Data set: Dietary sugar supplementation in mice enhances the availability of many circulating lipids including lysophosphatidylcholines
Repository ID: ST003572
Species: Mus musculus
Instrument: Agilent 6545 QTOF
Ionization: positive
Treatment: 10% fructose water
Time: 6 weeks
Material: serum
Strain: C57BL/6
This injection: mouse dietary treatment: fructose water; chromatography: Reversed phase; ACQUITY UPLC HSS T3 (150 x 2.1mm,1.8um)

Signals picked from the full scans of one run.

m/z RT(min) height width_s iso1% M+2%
879.5 16.43 3.5e2 7 - -
840.5 16.44 4.5e2 15 - -
867.5 16.44 4.2e2 10 - -
1476.9 16.44 3.9e2 4 - -
838.5 16.45 9.0e2 14 54 -
1450.8 16.45 7.5e2 5 90 -
979.5 16.45 4.3e2 15 - -
865.5 16.46 2.0e3 18 - -
332.3 16.53 5.1e2 7 - -
832.6 16.53 2.4e3 2 - -
283.3 16.53 1.2e3 2 - -
842.6 16.53 8.4e2 5 - -
1429.9 16.53 6.5e2 3 49 -
678.5 16.53 6.0e2 10 - -
1568.2 16.53 5.6e2 5 97 -
1455.9 16.53 4.8e2 2 - -
660.5 16.53 4.4e2 83 - -
889.6 16.54 1.1e3 2 57 -
1542.1 16.54 8.3e2 4 89 -
717.6 16.54 5.3e2 3 71 -
1590.1 16.54 4.6e2 4 89 -
1197.8 16.54 4.6e2 5 - -
558.5 16.54 4.4e2 7 - -
874.6 16.55 1.8e3 7 - -
788.6 16.55 1.3e3 3 - -
1185.9 16.55 9.5e2 3 42 -
1185.3 16.55 8.6e2 3 97 -
1172.8 16.55 6.2e2 15 - -
764.6 16.55 5.5e2 9 - -
386.4 16.55 5.0e2 7 - -
509.4 16.55 4.7e2 4 - -
842.6 16.56 1.6e3 6 50 -
794.1 16.56 1.3e3 9 - -
698.6 16.56 1.2e3 2 - -
802.6 16.56 1.0e3 6 59 -
1198.9 16.56 7.4e2 3 - -
982.5 16.56 7.3e2 10 64 -
828.6 16.56 6.6e2 7 - -
1172.3 16.56 6.2e2 16 69 -
710.5 16.56 6.1e2 5 - -
1198.4 16.56 5.4e2 3 64 -
806.1 16.56 4.2e2 8 - -
1197.3 16.56 3.5e2 3 - -
891.5 16.57 1.6e3 6 65 -
864.5 16.57 1.1e3 9 - -
866.5 16.57 9.7e2 19 - -
812.6 16.57 8.4e2 8 64 -
722.6 16.57 4.7e2 10 - -
731.6 16.57 4.7e2 7 - -
635.5 16.57 4.6e2 9 - -
700.6 16.57 4.1e2 9 - -
856.6 16.58 1.5e3 9 69 30
184.1 16.58 1.4e3 9 - -
502.4 16.58 8.8e2 5 39 -
673.6 16.58 8.4e2 9 - -
795.6 16.58 6.5e2 11 - -
846.6 16.58 1.7e3 7 61 24
908.6 16.58 1.5e3 3 30 -
563.4 16.58 1.2e3 5 42 -
159.0 16.58 1.1e3 9 - -
720.6 16.58 8.9e2 7 53 -
394.4 16.58 8.8e2 5 - -
675.5 16.58 7.9e2 6 53 -
774.5 16.58 4.7e2 7 - -
177.0 16.59 2.2e3 9 - -
749.6 16.59 1.7e3 3 50 -
762.6 16.59 1.1e3 8 - -
829.6 16.59 1.1e3 10 - -
699.6 16.59 9.2e2 7 - -
339.3 16.59 4.5e2 8 - -
445.4 16.59 4.3e2 6 - -
838.6 16.60 7.3e2 7 52 -
161.1 16.60 7.2e2 10 - -
626.5 16.60 5.1e2 5 - -
704.5 16.60 4.6e2 11 - -
579.4 16.60 3.7e2 7 - -
257.1 16.60 3.5e2 9 - -
726.6 16.61 1.9e3 6 51 19
619.4 16.61 1.7e3 5 41 -
199.0 16.61 1.3e3 7 - -
732.6 16.61 1.1e3 7 52 -
933.5 16.61 8.4e2 7 53 -
641.5 16.61 8.1e2 5 60 -
583.5 16.61 5.0e2 3 - -
463.4 16.61 4.3e2 3 - -
1087.5 16.61 4.2e2 4 - -
757.6 16.61 3.9e2 5 - -
479.4 16.62 2.0e3 6 32 -
817.6 16.62 2.0e3 7 - -
698.6 16.62 1.7e3 5 - -
220.9 16.62 7.0e2 36 - -
383.3 16.62 6.8e2 4 - -
935.6 16.62 6.2e2 6 94 -
593.4 16.62 6.1e2 6 - -
708.6 16.62 4.8e2 5 - -
855.6 16.62 4.6e2 9 - -
674.6 16.62 4.4e2 7 - -
927.5 16.62 4.3e2 5 - -
175.1 16.62 3.7e2 8 - -
639.5 16.62 3.6e2 6 - -
828.6 16.62 2.0e3 9 - -
409.3 16.62 1.7e3 4 34 -
625.6 16.62 8.3e2 6 - -
558.5 16.62 6.4e2 6 - -
930.6 16.62 5.7e2 6 - -
756.6 16.62 4.8e2 9 - -
752.6 16.62 4.5e2 6 74 -
909.6 16.62 4.0e2 9 - -
1109.5 16.62 3.9e2 4 - -
730.6 16.62 3.8e2 4 - -
654.6 16.62 3.7e2 6 - -
1502.9 16.63 2.2e3 5 87 -
582.5 16.63 1.2e3 5 - -
773.5 16.63 1.1e3 8 - -
385.3 16.63 6.9e2 7 - -
367.3 16.63 4.2e2 8 - -
916.5 16.63 4.0e2 9 - -
256.3 16.64 1.4e3 13 - -
775.5 16.64 1.2e3 9 50 -
774.5 16.64 8.8e2 5 - -
284.3 16.64 6.4e2 14 - -
679.5 16.64 4.3e2 9 - -
773.9 16.64 3.7e2 4 - -
596.5 16.65 1.9e3 6 - -
283.3 16.65 1.8e3 9 - -
338.3 16.65 1.4e3 12 - -
789.5 16.65 1.0e3 8 - -
667.6 16.65 7.5e2 4 - -
854.6 16.65 7.0e2 10 - -
537.4 16.65 6.6e2 10 - -
777.6 16.65 5.5e2 10 - -
386.4 16.65 4.4e2 4 - -
447.4 16.65 4.1e2 4 - -
215.0 16.65 3.9e2 6 - -
860.6 16.65 3.7e2 5 - -
788.5 16.66 1.1e3 5 28 -
666.6 16.66 1.1e3 6 - -
819.6 16.66 1.0e3 7 - -
847.5 16.66 8.0e2 6 - -
601.4 16.66 5.5e2 5 - -
819.1 16.66 4.6e2 13 - -
1454.9 16.67 1.0e3 5 80 -
1476.9 16.67 7.3e2 5 84 -
908.6 16.67 5.7e2 2 - -
165.1 16.67 5.1e2 4 - -
716.5 16.68 2.4e3 5 49 -
846.5 16.68 1.3e3 7 - -
915.5 16.68 6.6e2 9 - -
898.6 16.69 5.0e2 7 67 -
876.6 16.72 3.9e2 9 - -
842.6 16.74 8.3e2 5 - -
942.5 16.74 4.8e2 9 - -
891.6 16.75 1.4e3 16 - -
807.1 16.75 9.2e2 6 - -
893.5 16.75 4.4e2 29 - -
528.4 16.75 4.1e2 11 - -
1026.5 16.75 4.1e2 8 - -
346.3 16.77 1.4e3 7 32 -
983.5 16.77 4.9e2 7 - -
874.6 16.77 2.2e3 9 49 -
1004.5 16.77 6.2e2 10 60 -
358.3 16.78 1.4e3 7 27 -
840.6 16.80 8.3e2 9 60 -
797.6 16.81 1.6e3 3 - -
788.6 16.82 1.0e3 7 - -
581.4 16.82 6.6e2 7 - -
716.4 16.82 4.0e2 41 - -
631.4 16.83 4.5e2 11 - -
849.6 16.83 4.4e2 3 - -
836.6 16.83 4.1e2 8 - -
946.5 16.83 3.7e2 5 - -
724.6 16.85 4.6e2 4 - -
484.4 16.86 4.3e2 25 - -
772.6 16.87 1.6e3 10 - -
445.4 16.87 7.2e2 8 - -
917.6 16.87 4.2e2 8 - -
469.4 16.87 4.7e2 7 - -
607.4 16.88 5.5e2 8 - -
807.6 16.89 5.7e2 7 - -
773.6 16.91 7.9e2 9 - -
242.9 16.91 7.0e2 28 - -
264.9 16.94 4.1e2 10 - -
822.6 16.96 5.0e2 6 - -
796.5 16.96 1.4e3 7 - -
937.6 16.96 3.7e2 5 - -
551.4 16.97 6.6e2 8 - -
889.6 16.98 1.6e3 5 49 -
832.6 16.98 1.5e3 2 - -
768.6 16.98 1.3e3 2 - -
523.4 16.98 4.3e2 5 - -
794.6 16.99 6.8e2 9 47 -
906.6 17.00 2.1e3 6 42 15
933.5 17.00 9.7e2 6 54 -
616.5 17.01 5.1e2 150 - -
766.6 17.02 1.2e3 3 - -
823.6 17.02 5.8e2 12 - -
822.6 17.03 6.5e2 5 - -
640.5 17.03 5.2e2 4 - -
792.6 17.04 1.8e3 7 52 -
263.2 17.04 6.4e2 8 - -
440.4 17.04 4.4e2 6 - -
156.1 17.04 3.9e2 6 - -
374.4 17.04 3.6e2 14 - -
346.3 17.05 2.1e3 6 29 -
795.6 17.05 9.8e2 3 - -
798.6 17.05 7.2e2 2 - -
686.6 17.05 6.3e2 4 49 -
761.6 17.05 6.0e2 4 - -
1215.7 17.05 4.8e2 3 83 -
371.4 17.05 4.1e2 4 - -
564.6 17.05 3.5e2 4 - -
809.6 17.06 1.8e3 8 - -
766.6 17.06 1.6e3 3 - -
281.3 17.06 1.0e3 7 - -
597.5 17.06 9.6e2 5 44 -
367.3 17.06 6.6e2 7 - -
486.4 17.06 5.1e2 4 - -
264.9 17.06 3.7e2 2 - -
743.6 17.06 1.4e3 6 21 -
822.6 17.06 7.3e2 5 - -
391.3 17.06 5.1e2 6 - -
1199.8 17.06 4.2e2 4 101 -
558.5 17.06 4.1e2 4 - -
445.4 17.06 3.9e2 5 - -
184.2 17.06 3.6e2 5 - -
427.4 17.06 3.6e2 8 - -
265.3 17.07 1.2e3 6 - -
818.6 17.07 8.3e2 9 54 -
556.5 17.07 8.2e2 5 - -
509.5 17.07 5.1e2 6 - -
418.4 17.07 4.5e2 4 - -
483.4 17.07 4.1e2 6 - -
831.6 17.07 4.0e2 7 - -
832.6 17.08 2.2e3 5 - -
790.6 17.08 2.0e3 6 52 -
592.6 17.08 1.8e3 4 38 -
718.6 17.08 7.7e2 8 - -
777.6 17.08 7.3e2 15 54 -
360.4 17.08 6.5e2 8 - -
285.3 17.08 5.7e2 6 - -
563.6 17.08 5.4e2 8 - -
660.5 17.08 4.5e2 130 - -
798.6 17.09 2.0e3 3 54 25
370.4 17.09 1.5e3 15 - -
744.6 17.09 8.2e2 3 - -
780.6 17.10 1.5e3 9 61 19
430.4 17.10 1.2e3 8 - -
915.5 17.10 5.5e2 12 - -
528.4 17.10 4.1e2 24 - -
1054.5 17.11 8.1e2 11 57 -
524.5 17.11 7.0e2 5 48 -
701.6 17.11 6.3e2 8 64 -
506.5 17.11 5.7e2 5 - -
845.6 17.11 4.5e2 5 83 -
719.6 17.11 4.0e2 8 - -
198.2 17.11 4.0e2 8 - -
816.6 17.12 1.7e3 11 - -
857.1 17.12 1.5e3 8 33 -
383.3 17.12 8.4e2 9 - -
776.6 17.12 7.8e2 16 - -
878.6 17.13 9.9e2 6 57 -
1274.4 17.13 6.9e2 5 - -
677.6 17.13 6.1e2 10 46 -
892.7 17.14 1.4e3 8 59 -
753.6 17.14 8.7e2 10 62 -
1690.2 17.14 5.9e2 4 141 -
1273.4 17.14 4.7e2 5 - -
822.6 17.14 4.5e2 6 - -
846.1 17.14 3.8e2 6 - -
798.6 17.15 2.1e3 6 - -
1668.2 17.15 1.6e3 4 101 -
820.6 17.15 8.5e2 5 69 -
817.6 17.15 7.6e2 11 - -
1273.9 17.15 6.5e2 5 61 -
926.6 17.15 4.8e2 11 - -
1032.5 17.16 1.0e3 10 65 -
993.6 17.19 4.0e2 4 - -
832.6 17.20 8.3e2 2 - -
941.6 17.21 1.9e3 11 56 20
746.5 17.21 1.5e3 5 45 -
820.6 17.21 1.1e3 2 - -
914.5 17.21 9.8e2 11 - -
634.5 17.21 6.9e2 2 - -
882.6 17.21 5.6e2 10 - -
916.5 17.21 4.9e2 12 - -
660.6 17.21 4.6e2 4 - -
572.4 17.21 4.2e2 56 - -
744.6 17.22 1.1e3 4 - -
992.6 17.22 5.9e2 11 - -
883.6 17.23 3.7e2 4 - -
756.6 17.24 2.3e3 8 50 -
595.4 17.24 1.1e3 5 37 -
220.9 17.24 4.5e2 6 - -
305.1 17.25 6.5e2 5 - -
704.5 17.25 3.8e2 42 - -
661.5 17.25 3.7e2 4 - -
547.4 17.25 1.2e3 5 49 -
634.5 17.25 1.1e3 3 41 -
708.5 17.25 7.0e2 5 - -
745.6 17.25 6.4e2 12 - -
656.5 17.25 3.7e2 7 - -
569.4 17.27 5.7e2 5 - -
694.5 17.28 9.3e2 6 60 -
824.5 17.28 5.0e2 8 - -
744.6 17.29 1.4e3 6 - -
832.6 17.29 9.9e2 5 - -
766.6 17.29 5.9e2 7 - -
582.5 17.30 1.8e3 5 46 -
580.5 17.30 5.0e2 5 - -
819.6 17.30 4.8e2 7 - -
650.6 17.30 7.3e2 6 - -
665.6 17.30 7.1e2 10 48 -
819.6 17.30 7.0e2 7 - -
820.1 17.30 6.4e2 7 - -
617.5 17.30 5.5e2 6 - -
664.6 17.30 3.8e2 3 - -
866.5 17.32 3.5e2 6 - -
804.6 17.33 6.1e2 3 - -
869.6 17.33 4.7e2 7 - -
1002.5 17.33 4.1e2 7 - -
1200.4 17.33 3.8e2 9 - -
750.5 17.34 1.6e3 9 57 -
840.5 17.35 1.7e3 8 53 -
980.5 17.35 9.1e2 8 56 -
918.5 17.35 8.9e2 12 67 -
1191.8 17.35 3.5e2 4 - -
799.5 17.35 2.0e3 7 40 -
958.5 17.35 1.7e3 7 45 -
868.5 17.35 1.4e3 8 - -
1162.9 17.36 2.3e3 5 37 -
772.1 17.36 1.9e3 6 - -
1162.4 17.36 1.4e3 5 113 28
804.6 17.36 7.6e2 3 53 -
881.5 17.36 4.6e2 5 - -
1205.3 17.36 4.6e2 4 - -
1196.9 17.36 4.4e2 4 - -
1199.9 17.36 4.3e2 4 - -
844.5 17.36 4.0e2 6 - -
882.0 17.36 3.6e2 4 - -
798.6 17.37 1.2e3 9 51 -
818.6 17.37 7.5e2 8 - -
1542.6 17.37 5.1e2 4 92 -
1151.9 17.37 3.9e2 3 - -
1196.4 17.37 3.7e2 2 101 -
771.6 17.38 1.7e3 6 - -
687.6 17.38 5.9e2 5 65 -
586.4 17.38 4.0e2 2 - -
716.4 17.38 3.6e2 21 - -
673.5 17.39 7.8e2 6 53 -
801.5 17.39 3.5e2 4 - -
805.6 17.40 3.8e2 4 - -
757.6 17.40 3.5e2 7 - -
1187.9 17.40 1.4e3 5 46 -
1187.4 17.40 1.0e3 5 105 -
1568.2 17.40 4.9e2 4 - -
797.1 17.41 1.1e3 6 - -
1255.9 17.41 3.8e2 3 - -
1592.2 17.42 1.8e3 5 105 -
796.6 17.42 1.2e3 7 51 -
917.6 17.42 1.1e3 8 - -
700.5 17.42 6.1e2 5 - -
814.5 17.42 3.8e2 5 - -
849.6 17.43 1.2e3 3 - -
890.5 17.43 6.7e2 6 - -
1592.7 17.43 3.8e2 4 - -
792.6 17.44 1.4e3 7 - -
1201.4 17.44 3.9e2 4 - -
1030.5 17.44 3.7e2 6 - -
1212.9 17.45 1.8e3 5 54 -
1212.4 17.45 1.4e3 4 111 -
1617.7 17.45 5.3e2 4 81 -
1595.2 17.45 4.3e2 9 - -
1008.5 17.45 1.0e3 6 58 -
821.6 17.46 1.6e3 6 53 -
1618.2 17.46 8.6e2 5 58 -
793.6 17.46 7.8e2 7 - -
1642.7 17.46 4.3e2 4 76 -
1237.9 17.47 1.7e3 5 60 -
1642.2 17.47 1.7e3 5 121 -
1237.4 17.47 1.2e3 4 123 -
184.1 17.47 1.0e3 14 - -
752.6 17.47 4.6e2 15 - -
1225.4 17.47 4.2e2 4 - -
1631.7 17.47 3.6e2 2 - -
530.4 17.48 6.7e2 4 - -
1226.4 17.48 6.3e2 4 45 -
551.6 17.48 6.1e2 8 - -
1225.9 17.48 5.7e2 4 103 -
1632.2 17.48 3.6e2 2 - -
822.1 17.49 1.1e3 6 - -
794.6 17.49 7.0e2 11 - -
1180.7 17.49 4.0e2 6 - -
810.1 17.49 3.6e2 5 - -
1180.2 17.50 5.8e2 7 - -
1574.5 17.50 4.8e2 6 - -
1574.0 17.50 4.2e2 5 - -
868.7 17.50 1.3e3 8 - -
855.6 17.50 6.1e2 8 - -
1169.7 17.50 4.6e2 5 - -
484.4 17.50 3.9e2 13 - -
